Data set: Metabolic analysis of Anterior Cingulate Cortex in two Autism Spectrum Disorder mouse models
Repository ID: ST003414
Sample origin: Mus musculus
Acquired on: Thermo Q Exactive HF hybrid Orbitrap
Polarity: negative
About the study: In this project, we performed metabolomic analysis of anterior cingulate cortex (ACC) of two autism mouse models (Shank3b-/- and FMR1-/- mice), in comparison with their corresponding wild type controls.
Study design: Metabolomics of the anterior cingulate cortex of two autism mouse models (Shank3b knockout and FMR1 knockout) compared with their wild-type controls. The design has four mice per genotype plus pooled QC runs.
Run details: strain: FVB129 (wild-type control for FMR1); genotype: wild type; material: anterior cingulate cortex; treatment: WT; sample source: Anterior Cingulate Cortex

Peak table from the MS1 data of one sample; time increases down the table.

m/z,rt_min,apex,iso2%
373.046,12.59,1.5e5,-
265.182,12.59,9.3e4,-
115.898,12.59,3.4e5,-
1474.250,12.59,9.9e4,-
241.182,12.60,3.0e5,-
116.907,12.60,1.6e5,-
459.191,12.61,1.4e5,-
461.183,12.61,1.0e5,-
241.854,12.61,1.0e5,-
277.145,12.61,5.3e5,-
315.197,12.61,1.0e5,-
232.935,12.61,1.0e5,-
255.197,12.62,3.6e5,-
785.175,12.62,2.1e5,-
171.021,12.62,1.0e5,-
115.943,12.62,3.2e5,-
351.186,12.62,1.2e5,-
267.197,12.63,3.0e5,-
310.211,12.64,1.2e5,-
469.366,12.64,9.4e4,-
386.256,12.64,1.4e5,-
162.940,12.64,1.3e5,-
390.241,12.65,2.7e5,-
115.924,12.65,2.4e5,-
309.208,12.65,5.7e5,-
116.934,12.65,9.5e4,-
417.229,12.66,6.6e5,-
268.192,12.66,4.4e5,-
311.224,12.68,9.5e5,-
118.305,12.68,6.8e5,-
135.895,12.68,4.1e5,-
263.133,12.68,4.0e5,-
242.851,12.68,3.8e5,-
539.120,12.68,3.7e5,-
513.124,12.68,3.5e5,-
279.124,12.68,3.1e5,-
613.049,12.68,3.0e5,-
118.308,12.68,2.7e5,-
583.127,12.68,2.5e5,-
242.962,12.68,2.3e5,-
527.209,12.68,2.2e5,-
176.020,12.68,2.1e5,-
449.174,12.68,1.9e5,-
118.556,12.68,1.9e5,-
119.925,12.68,1.9e5,-
627.135,12.68,1.8e5,-
590.158,12.68,1.8e5,-
526.212,12.68,1.6e5,-
259.050,12.68,1.4e5,-
582.131,12.68,1.4e5,-
363.058,12.68,1.3e5,-
243.197,12.68,1.2e5,-
827.403,12.68,1.2e5,-
538.124,12.68,1.0e5,-
199.851,12.69,4.5e5,-
287.223,12.69,3.3e5,-
639.046,12.69,2.9e5,-
245.955,12.69,2.0e5,-
132.901,12.69,1.8e5,-
413.199,12.69,1.5e5,-
626.138,12.69,1.4e5,-
144.924,12.69,1.4e5,-
234.820,12.69,1.4e5,-
485.236,12.69,1.3e5,-
556.269,12.69,1.2e5,-
157.945,12.69,1.1e5,-
457.205,12.69,9.3e4,-
335.224,12.70,7.8e5,-
349.203,12.70,6.9e5,-
143.925,12.70,3.9e5,-
177.017,12.70,2.3e5,-
269.176,12.70,1.8e5,-
277.181,12.70,1.3e5,-
325.169,12.70,9.3e4,-
297.117,12.72,3.7e5,-
202.950,12.72,1.7e5,-
259.865,12.72,1.7e5,-
214.860,12.73,7.2e5,-
183.139,12.73,5.2e5,-
260.861,12.73,4.9e5,-
115.899,12.73,3.2e5,-
160.899,12.73,1.1e5,-
116.906,12.73,1.9e5,-
229.181,12.73,1.9e5,-
447.136,12.73,1.8e5,-
331.250,12.73,1.2e5,-
368.245,12.75,2.2e5,-
415.265,12.75,9.6e4,-
344.880,12.76,1.9e5,-
327.219,12.76,1.6e5,-
283.111,12.77,1.2e5,-
341.180,12.77,4.3e5,-
407.281,12.77,4.1e5,-
115.944,12.77,3.0e5,-
116.952,12.77,1.8e5,-
258.865,12.78,1.4e5,-
253.143,12.78,9.7e4,-
375.022,12.78,1.2e5,-
281.143,12.79,1.7e5,-
607.445,12.79,1.5e5,-
261.861,12.79,1.4e5,-
218.853,12.80,3.9e5,-
279.046,12.80,1.3e5,-
326.234,12.80,9.6e4,-
241.182,12.81,5.5e5,-
333.208,12.81,2.3e5,-
299.777,12.81,2.1e5,-
115.916,12.81,1.5e5,-
249.187,12.81,1.5e5,-
439.319,12.81,1.4e5,-
223.135,12.81,1.1e5,-
330.865,12.81,9.2e4,-
255.197,12.82,2.1e5,-
243.197,12.82,1.6e5,-
374.292,12.82,1.2e5,-
194.083,12.82,9.2e4,-
314.940,12.83,9.2e5,95
318.934,12.83,2.4e5,-
315.255,12.83,1.4e5,-
323.235,12.83,1.1e5,-
314.785,12.84,2.0e5,-
115.925,12.84,2.0e5,-
307.159,12.84,9.5e4,-
329.234,12.85,2.2e5,-
301.239,12.85,1.4e5,-
330.935,12.85,1.3e5,-
332.932,12.85,1.1e5,-
348.901,12.85,9.7e5,-
306.908,12.85,2.6e5,-
304.911,12.85,2.1e5,-
341.245,12.85,1.7e5,-
261.186,12.85,1.3e5,-
308.905,12.85,1.3e5,-
354.891,12.85,1.1e5,-
215.166,12.86,4.4e5,-
267.197,12.89,4.1e5,-
342.183,12.89,9.8e4,-
215.860,12.89,9.5e4,-
308.224,12.89,2.2e5,-
115.916,12.89,1.4e5,-
353.180,12.90,6.4e5,-
227.166,12.91,3.8e5,-
115.943,12.91,2.7e5,-
375.219,12.91,1.5e5,-
116.933,12.91,1.3e5,-
453.106,12.91,9.6e4,-
359.223,12.91,3.6e5,-
357.246,12.91,1.5e5,-
315.137,12.93,1.2e5,-
257.213,12.93,1.8e5,-
439.319,12.94,1.0e5,-
325.169,12.94,9.4e4,-
183.140,12.95,1.8e5,-
274.877,12.96,2.8e5,-
417.229,12.96,2.6e5,-
299.027,12.96,1.2e5,-
311.224,12.97,9.5e5,-
205.943,12.97,2.7e5,-
318.778,12.97,1.5e5,-
115.898,12.98,3.1e5,-
116.906,12.98,1.7e5,-
327.164,12.98,1.4e5,-
302.293,12.99,9.5e4,-
243.197,13.00,3.2e5,-
116.933,13.00,9.7e4,-
273.881,13.00,9.2e4,-
283.211,13.00,4.4e5,-
285.208,13.02,6.9e5,-
301.239,13.02,1.3e5,-
290.213,13.02,1.1e5,-
229.181,13.02,6.5e5,-
278.050,13.02,2.0e5,-
115.900,13.03,2.7e5,-
116.907,13.03,1.5e5,-
428.875,13.03,1.2e5,-
281.213,13.04,2.8e5,-
373.203,13.04,1.5e5,-
315.197,13.04,9.4e4,-
317.780,13.04,4.1e5,-
241.182,13.05,9.3e5,-
307.159,13.05,1.5e5,-
287.223,13.06,6.1e5,-
329.234,13.06,1.4e5,-
115.944,13.06,3.1e5,-
343.884,13.06,1.5e5,-
115.917,13.06,1.4e5,-
231.140,13.06,1.3e5,-
281.143,13.07,2.1e5,-
313.182,13.08,3.6e5,-
255.197,13.08,2.6e5,-
219.176,13.08,1.5e5,-
335.191,13.08,1.4e5,-
189.079,13.09,9.5e4,-
333.039,13.09,9.7e4,-
295.229,13.10,3.1e5,-
314.271,13.10,1.0e5,-
291.161,13.11,1.2e5,-
355.196,13.11,4.3e5,-
308.041,13.12,2.6e5,-
374.292,13.12,3.8e5,-
116.932,13.13,1.5e5,-
304.053,13.13,5.0e5,-
337.239,13.14,1.2e5,-
415.262,13.14,1.2e5,-
383.221,13.15,1.9e5,-
249.150,13.15,1.5e5,-
195.139,13.15,1.1e5,-
457.320,13.15,1.0e5,-
285.208,13.16,6.8e5,-
297.048,13.16,4.7e5,-
314.079,13.16,2.4e5,-
315.076,13.16,1.7e5,-
373.280,13.16,1.2e5,-
298.047,13.16,1.1e5,-
215.166,13.16,1.1e5,-
175.063,13.16,1.1e5,-
311.133,13.16,3.6e5,-
679.502,13.17,1.2e5,-
321.058,13.18,2.1e5,-
115.916,13.18,1.5e5,-
288.035,13.19,2.9e5,-
331.046,13.19,1.5e5,-
381.348,13.19,1.2e5,-
309.038,13.19,1.6e5,-
176.060,13.20,3.8e5,-
145.030,13.20,3.2e5,-
116.952,13.20,1.6e5,-
191.072,13.20,4.7e5,-
287.223,13.20,1.7e5,-
243.197,13.21,7.6e5,-
309.208,13.21,2.0e5,-
349.170,13.21,1.2e5,-
292.229,13.22,8.0e5,-
384.313,13.22,6.8e5,-
287.039,13.22,2.2e5,-
303.182,13.22,1.2e5,-
431.245,13.23,1.4e5,-
197.155,13.24,7.4e5,-
177.056,13.24,5.2e5,-
115.916,13.24,1.4e5,-
367.163,13.24,1.1e5,-
115.899,13.25,3.0e5,-
223.019,13.25,2.2e5,-
116.906,13.25,1.6e5,-
448.308,13.25,1.4e5,-
265.031,13.26,4.9e5,-
381.083,13.26,1.4e5,-
514.259,13.26,1.0e5,-
197.023,13.26,2.6e5,-
257.213,13.26,1.2e5,-
264.034,13.28,7.0e5,-
255.197,13.28,4.4e5,-
235.039,13.28,2.9e5,-
190.075,13.29,3.4e5,-
345.151,13.29,2.8e5,-
319.065,13.29,2.4e5,-
308.224,13.29,2.1e5,-
538.259,13.29,1.9e5,-
332.043,13.29,1.7e5,-
277.181,13.29,1.2e5,-
653.486,13.29,1.1e5,-
312.255,13.29,2.7e5,-
307.159,13.29,1.5e5,-
116.907,13.29,1.2e5,-
325.169,13.30,1.7e5,-
374.292,13.30,6.0e5,-
372.276,13.30,5.8e5,-
350.053,13.30,1.8e5,-
314.271,13.31,1.4e5,-
116.933,13.31,1.2e5,-
352.250,13.32,3.4e5,-
296.224,13.32,2.5e5,-
115.943,13.32,2.3e5,-
335.191,13.33,2.5e5,-
383.221,13.33,2.5e5,-
247.171,13.33,1.9e5,-
289.032,13.33,1.8e5,-
318.069,13.33,9.9e4,-
229.181,13.33,2.9e5,-
222.023,13.35,2.6e5,-
325.239,13.35,1.5e5,-
279.197,13.35,1.3e5,-
319.229,13.36,6.4e5,-
516.274,13.36,1.7e5,-
267.197,13.37,4.2e5,-
386.329,13.37,3.1e5,-
297.208,13.37,1.2e5,-
256.192,13.37,3.3e5,-
341.180,13.37,1.7e5,-
415.262,13.37,1.4e5,-
369.196,13.37,1.3e5,-
115.900,13.38,2.0e5,-
116.907,13.38,1.1e5,-
540.274,13.39,3.6e5,-
283.138,13.39,2.1e5,-
381.353,13.39,1.5e5,-
494.096,13.39,1.1e5,-
311.130,13.39,1.1e5,-
341.213,13.39,9.0e5,-
351.185,13.39,1.3e5,-
320.061,13.40,2.9e5,-
159.045,13.40,1.2e5,-
556.269,13.40,9.9e4,-
370.260,13.41,1.8e5,-
290.031,13.41,1.1e5,-
395.154,13.41,1.1e5,-
115.943,13.41,3.1e5,-
144.033,13.41,2.3e5,-
116.951,13.41,1.6e5,-
115.916,13.41,1.5e5,-
160.973,13.41,1.1e5,-
307.042,13.42,1.0e6,-
335.223,13.42,7.4e5,-
401.303,13.42,2.3e5,-
286.043,13.42,1.0e5,-
351.050,13.42,9.6e4,-
281.213,13.42,1.9e5,-
257.213,13.42,1.6e5,-
303.057,13.42,1.3e5,-
223.171,13.44,1.5e5,-
291.197,13.45,1.3e5,-
162.044,13.46,3.4e5,-
115.898,13.46,2.9e5,-
276.234,13.46,1.5e5,-
196.026,13.47,2.4e5,-
598.347,13.47,1.2e5,-
363.255,13.47,1.2e5,-
230.155,13.47,1.0e5,-
307.229,13.47,9.9e4,-
116.933,13.47,9.8e4,-
457.320,13.48,1.3e5,-
751.560,13.48,1.2e5,-
301.218,13.49,3.8e5,-
255.197,13.50,4.6e5,-
644.961,13.50,1.0e5,-
381.342,13.50,1.8e5,-
391.286,13.51,1.7e5,-
492.275,13.52,1.8e5,-
392.303,13.53,1.3e5,-
305.180,13.54,1.0e5,-
398.235,13.54,9.9e4,-
333.208,13.55,3.5e5,-
293.180,13.55,2.8e5,-
325.149,13.55,2.4e5,-
594.343,13.55,1.1e5,-
291.164,13.55,5.4e5,-
391.090,13.55,1.3e5,-
323.198,13.55,1.2e5,-
367.163,13.57,2.8e5,-
348.276,13.57,2.7e5,-
471.299,13.57,1.0e5,-
429.277,13.58,3.1e5,-
496.111,13.60,4.8e5,-
115.899,13.60,3.2e5,-
494.290,13.60,3.0e5,-
396.186,13.60,2.9e5,-
361.206,13.60,2.2e5,-
223.207,13.60,1.8e5,-
341.251,13.60,1.7e5,-
359.224,13.60,1.5e5,-
279.253,13.60,1.3e5,-
725.544,13.60,1.2e5,-
510.197,13.60,1.1e5,-
137.892,13.60,1.1e5,-
509.200,13.60,1.1e5,-
381.177,13.60,9.9e4,-
160.900,13.60,9.3e4,-
223.171,13.61,5.6e5,-
440.193,13.61,2.1e5,-
363.186,13.61,1.4e5,-
115.916,13.61,1.4e5,-
400.308,13.61,1.2e5,-
257.213,13.63,3.5e5,-
363.235,13.63,2.7e5,-
221.155,13.63,2.4e5,-
309.175,13.63,2.2e5,-
365.233,13.63,1.9e5,-
244.028,13.63,1.1e5,-
596.358,13.63,1.0e5,-
301.218,13.63,3.7e5,-
315.197,13.63,2.0e5,-
419.154,13.63,1.8e5,-
401.232,13.63,1.3e5,-
317.213,13.66,5.8e5,-
471.335,13.66,2.9e5,-
115.926,13.66,1.6e5,-
267.197,13.68,9.1e5,-
395.154,13.68,1.6e5,-
381.251,13.68,1.1e5,-
339.255,13.68,9.8e4,-
746.515,13.69,2.1e5,-
431.245,13.69,1.9e5,-
372.276,13.70,6.8e5,-
281.174,13.70,6.6e5,-
376.131,13.70,4.4e5,-
287.224,13.70,3.4e5,-
299.223,13.70,3.4e5,-
321.244,13.70,3.3e5,-
305.196,13.70,3.0e5,-
375.133,13.70,2.9e5,-
